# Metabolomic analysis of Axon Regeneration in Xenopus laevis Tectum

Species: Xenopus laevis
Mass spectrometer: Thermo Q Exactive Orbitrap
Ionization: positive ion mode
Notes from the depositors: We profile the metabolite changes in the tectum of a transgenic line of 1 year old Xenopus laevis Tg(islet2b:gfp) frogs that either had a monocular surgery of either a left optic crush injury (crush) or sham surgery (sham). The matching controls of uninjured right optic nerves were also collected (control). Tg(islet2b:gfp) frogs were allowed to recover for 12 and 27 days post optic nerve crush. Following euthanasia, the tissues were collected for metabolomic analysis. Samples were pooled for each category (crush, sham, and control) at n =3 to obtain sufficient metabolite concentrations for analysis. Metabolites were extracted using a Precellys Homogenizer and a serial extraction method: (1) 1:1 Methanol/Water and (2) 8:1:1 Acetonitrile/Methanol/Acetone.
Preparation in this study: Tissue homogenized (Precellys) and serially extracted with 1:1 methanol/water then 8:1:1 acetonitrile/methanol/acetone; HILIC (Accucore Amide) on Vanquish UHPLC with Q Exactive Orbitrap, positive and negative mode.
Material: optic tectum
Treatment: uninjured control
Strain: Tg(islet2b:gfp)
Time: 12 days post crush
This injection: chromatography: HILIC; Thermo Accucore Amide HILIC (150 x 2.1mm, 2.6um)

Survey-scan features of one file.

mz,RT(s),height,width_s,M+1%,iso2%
581.364,76,3.6e5,5,35,-
443.333,76,3.6e5,6,-,-
342.336,76,3.5e5,4,-,-
233.078,76,3.4e5,4,-,-
153.138,76,3.4e5,4,-,-
111.092,76,3.3e5,5,-,-
615.325,76,3.2e5,4,40,27
459.328,76,3.0e5,9,-,-
102.128,76,3.0e5,4,-,-
121.974,76,2.9e5,7,-,-
533.344,76,2.9e5,5,-,-
220.090,76,2.8e5,5,-,-
547.359,76,2.8e5,4,-,-
105.104,76,2.7e5,7,-,-
541.261,76,2.7e5,4,-,-
625.390,76,2.7e5,8,-,-
729.417,76,2.7e5,4,-,-
503.333,76,2.6e5,4,-,-
577.370,76,2.6e5,4,-,-
429.317,76,2.6e5,6,-,-
591.385,76,2.6e5,7,-,-
368.424,76,2.5e5,4,-,-
481.261,76,2.5e5,6,-,-
415.302,76,2.5e5,6,-,-
146.980,76,2.4e5,6,-,-
763.378,76,2.4e5,5,-,-
371.091,76,2.3e5,5,-,-
160.133,76,2.2e5,7,-,-
659.351,76,2.2e5,8,30,-
517.369,76,2.2e5,6,-,-
188.164,76,2.1e5,8,-,-
445.312,76,2.0e5,6,-,-
632.303,76,2.0e5,5,-,-
104.992,76,2.0e5,8,-,-
489.317,76,2.0e5,10,-,-
331.208,76,1.9e5,4,-,-
155.144,76,1.9e5,4,-,-
172.979,76,1.9e5,8,-,-
635.411,76,1.9e5,5,-,-
499.221,76,1.9e5,4,-,-
621.396,76,1.8e5,4,-,-
301.074,76,1.8e5,8,-,-
302.283,76,1.8e5,4,-,-
561.395,76,1.7e5,6,-,-
97.076,76,1.7e5,6,-,-
677.322,76,1.7e5,8,-,-
312.361,76,1.7e5,5,-,-
228.232,76,1.7e5,4,-,-
272.294,76,1.6e5,8,-,-
773.443,76,1.6e5,8,-,-
549.338,76,1.6e5,8,-,-
148.993,76,1.5e5,8,-,-
371.276,76,1.5e5,4,-,-
220.079,76,1.5e5,4,-,-
280.299,76,1.5e5,10,-,-
703.377,76,1.5e5,5,46,-
489.338,76,1.4e5,6,-,-
607.380,76,1.4e5,8,-,-
505.312,76,1.4e5,9,-,-
547.380,76,1.4e5,6,-,-
129.138,76,1.4e5,5,-,-
127.123,76,1.4e5,4,-,-
108.081,76,1.4e5,8,-,-
585.287,76,1.3e5,9,-,-
665.422,76,1.3e5,9,-,-
572.303,76,1.3e5,4,-,-
172.169,76,1.3e5,9,-,-
315.308,76,1.2e5,7,-,-
130.159,76,1.2e5,4,-,-
186.185,76,1.2e5,9,-,-
544.250,76,1.2e5,6,-,-
327.380,76,1.2e5,4,-,-
605.421,76,1.2e5,6,-,-
150.127,76,1.1e5,7,-,-
319.282,76,1.1e5,4,-,-
405.052,76,1.1e5,6,-,-
357.260,76,1.1e5,9,-,-
202.180,76,1.1e5,8,-,-
445.291,76,1.1e5,10,-,-
233.200,79,1.1e6,9,15,-
349.182,79,9.2e5,3,14,-
576.408,79,8.1e5,3,33,-
532.382,79,7.7e5,3,31,-
620.435,79,7.0e5,3,38,-
421.316,79,6.9e5,4,27,-
566.343,79,6.7e5,4,36,32
432.236,79,6.7e5,4,31,-
460.267,79,6.7e5,4,31,-
483.164,79,6.6e5,4,34,-
610.369,79,6.5e5,4,37,36
118.086,79,6.3e5,7,-,-
277.113,79,5.9e5,8,-,-
212.149,79,5.6e5,3,-,-
393.208,79,5.6e5,3,-,-
195.122,79,5.3e5,4,-,-
522.317,79,5.3e5,4,37,-
488.356,79,5.3e5,3,43,-
654.395,79,5.2e5,4,41,29
318.278,79,5.2e5,8,-,-
125.107,79,5.0e5,3,-,-
631.299,79,5.0e5,3,-,-
203.175,79,5.0e5,4,-,-
664.460,79,4.9e5,3,36,-
324.150,79,4.7e5,3,-,-
326.377,79,4.7e5,8,-,-
314.304,79,4.6e5,7,-,-
284.206,79,4.4e5,3,-,-
482.403,79,4.3e5,4,28,-
141.138,79,4.2e5,3,-,-
239.148,79,3.9e5,3,-,-
527.273,79,3.9e5,8,28,34
87.092,79,3.9e5,3,-,-
139.123,79,3.8e5,3,-,-
444.330,79,3.8e5,4,22,-
348.325,79,3.7e5,4,-,-
468.388,79,3.7e5,4,-,-
708.487,79,3.6e5,4,42,-
313.320,79,3.5e5,3,-,-
543.247,79,3.5e5,3,-,-
179.063,79,3.5e5,4,-,-
337.145,79,3.4e5,4,33,-
483.247,79,3.3e5,3,-,-
328.232,79,3.3e5,4,11,-
208.117,79,3.2e5,4,-,-
478.291,79,3.2e5,3,33,27
571.299,79,3.2e5,8,-,-
284.322,79,3.2e5,3,-,-
449.286,79,3.1e5,7,-,-
453.166,79,3.1e5,3,-,-
438.377,79,3.0e5,4,38,-
454.372,79,3.0e5,4,25,-
473.343,79,2.9e5,9,-,-
542.424,79,2.8e5,4,-,-
240.180,79,2.8e5,4,-,-
479.357,79,2.7e5,5,-,-
465.260,79,2.7e5,3,-,-
320.288,79,2.7e5,3,-,-
219.094,79,2.6e5,4,-,-
342.100,79,2.6e5,4,-,-
440.356,79,2.6e5,4,23,-
424.361,79,2.5e5,4,-,-
399.249,79,2.4e5,9,36,-
299.120,79,2.4e5,3,-,-
320.294,79,2.4e5,8,-,-
271.273,79,2.4e5,3,-,-
366.291,79,2.4e5,3,-,-
414.214,79,2.3e5,3,-,-
256.263,79,2.3e5,8,-,-
394.351,79,2.3e5,3,-,-
410.346,79,2.2e5,3,27,-
173.107,79,2.2e5,4,-,-
503.353,79,2.2e5,4,-,-
285.289,79,2.2e5,3,-,-
429.371,79,2.2e5,4,28,-
374.340,79,2.1e5,4,-,-
330.314,79,2.0e5,3,-,-
676.328,79,2.0e5,8,-,-
380.336,79,2.0e5,3,-,-
633.296,79,2.0e5,3,-,-
477.342,79,1.9e5,4,-,-
473.263,79,1.9e5,4,-,-
396.330,79,1.9e5,4,-,-
586.450,79,1.9e5,4,39,-
347.313,79,1.9e5,8,-,-
401.286,79,1.9e5,8,-,-
572.435,79,1.9e5,3,34,-
752.513,79,1.9e5,4,-,-
399.307,79,1.8e5,7,-,-
284.324,79,1.8e5,4,-,-
434.265,79,1.8e5,3,-,-
437.192,79,1.7e5,4,-,-
231.126,79,1.7e5,4,-,-
71.082,79,1.7e5,4,-,-
338.260,79,1.7e5,3,-,-
387.086,79,1.7e5,3,-,-
531.385,79,1.7e5,3,-,-
270.314,79,1.7e5,3,-,-
285.327,79,1.6e5,3,-,-
659.581,79,1.6e5,4,51,-
372.258,79,1.6e5,4,-,-
400.304,79,1.6e5,3,-,-
366.320,79,1.5e5,3,-,-
299.305,79,1.5e5,3,-,-
405.260,79,1.5e5,3,-,-
258.278,79,1.5e5,3,-,-
608.383,79,1.5e5,3,-,-
669.416,79,1.4e5,4,-,-
538.341,79,1.4e5,4,-,-
461.347,79,1.4e5,5,-,-
280.190,79,1.4e5,5,-,-
158.153,79,1.4e5,3,-,-
140.068,79,1.3e5,3,-,-
439.220,79,1.3e5,4,-,-
499.401,79,1.3e5,5,-,-
385.291,79,1.3e5,6,-,-
283.174,79,1.3e5,3,-,-
322.133,79,1.2e5,3,-,-
713.442,79,1.2e5,7,-,-
122.096,79,1.2e5,7,-,-
472.362,79,1.2e5,3,-,-
